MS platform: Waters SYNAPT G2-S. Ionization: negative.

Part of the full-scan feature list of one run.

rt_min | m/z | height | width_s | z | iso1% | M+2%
7.39 | 256.236 | 2.5e2 | 11 | - | - | -
7.39 | 196.025 | 2.3e2 | 17 | - | - | -
7.40 | 315.050 | 4.7e2 | 4 | - | - | -
7.40 | 924.486 | 4.1e2 | 14 | - | - | -
7.40 | 153.092 | 2.4e2 | 13 | - | - | -
7.40 | 398.903 | 2.2e2 | 11 | - | - | -
7.40 | 909.549 | 2.1e2 | 14 | - | - | -
7.42 | 503.337 | 9.0e2 | 6 | - | - | -
7.42 | 571.323 | 8.9e2 | 4 | - | - | -
7.42 | 656.887 | 3.1e2 | 10 | - | - | -
7.42 | 796.542 | 2.7e2 | 12 | - | - | -
7.42 | 327.217 | 2.7e2 | 14 | - | - | -
7.44 | 832.516 | 4.4e2 | 18 | - | - | -
7.44 | 379.177 | 4.0e2 | 13 | - | - | -
7.44 | 221.118 | 3.6e2 | 23 | - | - | -
7.44 | 858.505 | 2.4e2 | 18 | - | - | -
7.44 | 447.203 | 2.3e2 | 6 | - | - | -
7.44 | 456.247 | 2.2e2 | 15 | - | - | -
7.46 | 283.105 | 4.7e2 | 8 | - | - | -
7.46 | 289.620 | 4.3e2 | 8 | - | - | -
7.46 | 797.541 | 2.9e2 | 9 | - | - | -
7.46 | 443.174 | 2.8e2 | 14 | - | - | -
7.46 | 303.232 | 2.6e2 | 38 | - | - | -
7.47 | 310.163 | 9.3e2 | 4 | - | - | -
7.47 | 285.126 | 9.3e2 | 8 | - | - | -
7.47 | 341.114 | 5.1e2 | 16 | - | - | -
7.47 | 445.184 | 4.3e2 | 27 | - | - | -
7.47 | 150.917 | 3.9e2 | 13 | - | - | -
7.47 | 799.665 | 3.6e2 | 10 | - | - | -
7.47 | 506.322 | 3.3e2 | 8 | - | - | -
7.47 | 330.915 | 3.3e2 | 35 | - | - | -
7.47 | 426.923 | 3.0e2 | 11 | - | - | -
7.47 | 285.075 | 3.0e2 | 7 | - | - | -
7.47 | 169.087 | 2.9e2 | 39 | - | - | -
7.47 | 429.188 | 2.7e2 | 28 | - | - | -
7.47 | 294.601 | 2.7e2 | 16 | - | - | -
7.47 | 413.195 | 2.6e2 | 13 | - | - | -
7.47 | 838.544 | 2.5e2 | 13 | - | - | -
7.47 | 444.866 | 2.5e2 | 7 | - | - | -
7.47 | 1089.505 | 2.1e2 | 20 | - | - | -
